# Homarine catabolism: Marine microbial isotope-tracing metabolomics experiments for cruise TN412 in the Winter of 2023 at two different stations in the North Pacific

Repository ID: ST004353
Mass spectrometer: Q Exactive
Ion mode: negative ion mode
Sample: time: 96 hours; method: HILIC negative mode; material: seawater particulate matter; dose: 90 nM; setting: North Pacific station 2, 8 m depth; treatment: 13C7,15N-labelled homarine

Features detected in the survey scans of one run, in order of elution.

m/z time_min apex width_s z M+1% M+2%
61.001 19.08 3.7e5 46 - - -
118.941 19.09 5.6e5 9 - - -
300.854 19.09 9.4e4 10 - - -
260.874 19.09 5.3e4 15 - - -
260.861 19.11 8.4e4 10 - - -
95.979 19.11 5.7e4 14 - - -
318.852 19.11 5.2e4 9 - - -
158.925 19.13 5.4e5 12 - - -
138.931 19.13 1.6e5 12 - - -
71.013 19.13 6.1e4 32 - - -
78.958 19.16 2.3e5 11 - - -
61.002 19.16 1.7e5 5 - - -
219.088 19.16 7.6e4 21 - - -
141.030 19.16 6.9e4 10 - - -
61.027 19.16 6.6e4 14 - - -
168.041 19.16 5.5e4 21 - - -
276.839 19.16 5.4e4 9 - - -
61.036 19.17 8.1e4 62 - - -
214.081 19.19 1.2e5 43 - - -
61.004 19.22 6.1e4 7 - - -
232.084 19.23 4.9e4 7 - - -
85.040 19.25 8.1e4 26 - - -
116.034 19.25 6.4e4 16 - - -
207.088 19.25 5.3e4 20 - - -
139.062 19.25 5.2e4 8 - - -
123.038 19.25 5.2e4 31 - - -
61.017 19.28 2.8e5 7 - - -
133.040 19.28 2.3e5 8 - - -
96.056 19.28 2.1e5 12 - - -
137.035 19.28 2.0e5 43 - - -
146.071 19.28 2.0e5 6 - - -
98.035 19.28 1.5e5 7 - - -
117.020 19.28 1.1e5 7 - - -
115.014 19.28 7.1e4 26 - - -
176.057 19.28 6.0e4 12 - - -
141.066 19.28 5.7e4 16 - - -
155.045 19.28 5.5e4 8 - - -
103.029 19.28 5.2e4 30 - - -
217.073 19.28 5.0e4 5 - - -
190.062 19.30 6.6e4 9 - - -
182.056 19.31 5.9e4 10 - - -
241.084 19.31 4.9e4 38 - - -
174.107 19.33 5.7e4 15 - - -
140.046 19.37 1.5e5 5 - - -
117.020 19.37 1.1e5 5 - - -
61.005 19.37 6.2e4 14 - - -
131.082 19.39 1.6e5 20 - - -
131.043 19.39 5.3e4 45 - - -
173.104 19.42 4.9e5 22 - - -
61.017 19.45 3.3e5 7 - - -
115.050 19.45 5.6e4 18 - - -
192.077 19.53 5.9e4 25 - - -
158.046 19.54 1.0e5 11 - - -
190.062 19.54 5.2e4 11 - - -
155.045 19.54 4.9e4 7 - - -
117.020 19.58 1.1e5 11 - - -
170.047 19.58 5.9e4 8 - - -
66.009 19.59 4.9e5 10 - - -
61.027 19.59 6.7e4 20 - - -
61.004 19.59 5.9e4 31 - - -
263.912 19.59 5.0e4 21 - - -
76.987 19.61 3.6e5 5 - - -
232.084 19.64 5.5e4 7 - - -
112.051 19.64 5.4e4 7 - - -
255.100 19.64 5.1e4 9 - - -
101.023 19.65 1.1e5 88 - - -
245.914 19.65 5.3e4 18 - - -
91.021 19.67 1.9e5 327 - - -
118.941 19.68 5.1e4 8 - - -
76.987 19.73 3.4e5 5 - - -
61.027 19.81 5.8e4 11 - - -
178.915 19.84 5.2e4 13 - - -
80.964 19.87 4.2e5 38 - - -
101.060 19.89 1.4e5 215 - - -
210.059 19.90 8.8e4 24 - - -
93.019 19.90 6.0e4 8 - - -
61.017 19.93 2.8e5 12 - - -
211.912 19.93 5.8e4 4 - - -
61.017 19.95 4.9e5 7 - - -
93.045 19.95 8.3e4 31 - - -
67.029 19.96 2.3e5 32 - - -
112.039 19.96 9.1e4 33 - - -
84.027 19.96 8.9e4 33 - - -
141.030 19.96 8.0e4 14 - - -
61.037 19.96 6.6e4 43 - - -
68.024 19.96 5.0e4 11 - - -
121.029 19.98 1.1e5 57 - - -
109.003 19.98 5.3e4 30 - - -
146.046 19.98 4.9e4 25 - - -
82.040 20.00 4.9e5 10 - - -
214.081 20.00 1.2e5 120 - - -
162.067 20.01 3.8e5 32 - - -
140.046 20.01 2.2e5 28 - - -
96.056 20.01 1.8e5 33 - - -
150.030 20.01 1.6e5 32 - - -
147.030 20.01 1.2e5 33 - - -
119.035 20.01 9.7e4 9 - - -
176.057 20.01 8.3e4 19 - - -
164.057 20.01 6.0e4 29 - - -
141.066 20.01 5.9e4 21 - - -
103.029 20.01 4.9e4 23 - - -
64.005 20.01 4.9e4 6 - - -
95.024 20.03 5.5e5 22 - - -
107.024 20.03 5.4e5 32 - - -
110.035 20.03 5.3e5 32 - - -
124.051 20.03 4.8e5 33 - - -
150.066 20.03 4.7e5 33 - - -
108.019 20.03 4.7e5 30 - - -
97.040 20.03 3.5e5 32 - - -
98.024 20.03 3.4e5 34 - - -
149.046 20.03 3.4e5 32 - - -
111.055 20.03 3.2e5 33 - - -
147.067 20.03 3.2e5 32 1 9 9
125.035 20.03 3.0e5 30 - - -
69.008 20.03 2.9e5 30 - - -
138.066 20.03 2.8e5 32 - - -
99.019 20.03 2.4e5 33 - - -
161.046 20.03 2.3e5 32 - - -
113.035 20.03 2.1e5 13 - - -
166.062 20.03 2.0e5 29 - - -
202.073 20.03 1.9e5 31 - - -
152.046 20.03 1.8e5 33 - - -
98.035 20.03 1.5e5 32 - - -
123.019 20.03 1.4e5 29 - - -
190.073 20.03 1.3e5 32 - - -
104.024 20.03 1.3e5 31 - - -
178.062 20.03 1.2e5 36 - - -
133.059 20.03 1.2e5 28 - - -
165.077 20.03 1.1e5 36 - - -
94.040 20.03 1.1e5 30 - - -
193.073 20.03 1.0e5 33 - - -
126.030 20.03 9.9e4 11 - - -
84.008 20.03 9.9e4 31 - - -
191.093 20.03 9.6e4 19 - - -
164.082 20.03 9.6e4 28 - - -
72.992 20.03 8.1e4 12 - - -
115.050 20.03 6.9e4 17 - - -
123.030 20.03 6.7e4 29 - - -
232.084 20.03 6.6e4 35 - - -
207.088 20.03 6.1e4 33 - - -
116.034 20.03 5.8e4 38 - - -
211.074 20.03 5.4e4 34 - - -
180.041 20.03 5.4e4 28 - - -
118.004 20.03 5.1e4 27 - - -
93.019 20.03 4.9e4 28 - - -
61.002 20.04 1.9e5 5 - - -
84.019 20.04 1.7e5 33 - - -
96.008 20.04 1.6e5 24 - - -
158.054 20.04 5.9e4 26 - - -
178.073 20.04 5.8e4 4 - - -
115.029 20.06 8.8e4 20 - - -
228.089 20.06 8.5e4 34 - - -
170.047 20.06 5.9e4 25 - - -
242.105 20.06 5.8e4 38 - - -
131.043 20.06 5.6e4 29 - - -
142.040 20.07 1.1e5 34 - - -
135.067 20.07 1.0e5 33 - - -
158.035 20.07 7.8e4 33 - - -
200.057 20.07 7.6e4 28 - - -
241.085 20.07 6.0e4 36 - - -
155.045 20.07 5.4e4 33 - - -
172.062 20.09 1.9e5 32 - - -
162.078 20.09 9.7e4 30 - - -
119.024 20.10 2.5e5 32 - - -
188.057 20.10 1.1e5 30 - - -
156.056 20.10 1.0e5 23 - - -
72.008 20.10 8.2e4 34 - - -
255.100 20.10 6.2e4 30 - - -
165.041 20.10 6.0e4 38 - - -
226.073 20.10 5.5e4 33 - - -
219.088 20.12 5.7e4 31 - - -
146.035 20.15 2.2e5 32 - - -
216.089 20.15 1.6e5 33 - - -
176.046 20.15 1.0e5 18 - - -
159.030 20.15 9.2e4 28 - - -
199.073 20.15 7.3e4 19 - - -
192.077 20.15 6.7e4 18 - - -
108.032 20.15 6.5e4 20 - - -
129.030 20.15 6.3e4 49 - - -
237.089 20.15 6.2e4 13 - - -
112.051 20.15 4.9e4 25 - - -
118.040 20.17 5.4e5 25 - - -
133.051 20.17 5.1e5 32 1 9 -
107.043 20.17 4.7e5 33 1 13 -
157.051 20.17 4.6e5 31 - - -
93.008 20.17 4.1e5 32 - - -
121.040 20.17 3.9e5 32 - - -
175.062 20.17 3.7e5 33 - - -
187.062 20.17 2.6e5 31 1 14 -
144.056 20.17 2.1e5 33 - - -
173.083 20.17 1.7e5 32 - - -
61.017 20.17 1.6e5 6 - - -
110.043 20.17 1.5e5 31 - - -
139.050 20.17 1.4e5 34 - - -
160.062 20.17 1.3e5 28 - - -
110.024 20.17 9.9e4 34 - - -
169.051 20.17 9.8e4 18 - - -
185.083 20.17 9.6e4 31 - - -
205.073 20.17 9.2e4 28 - - -
158.072 20.17 7.4e4 29 - - -
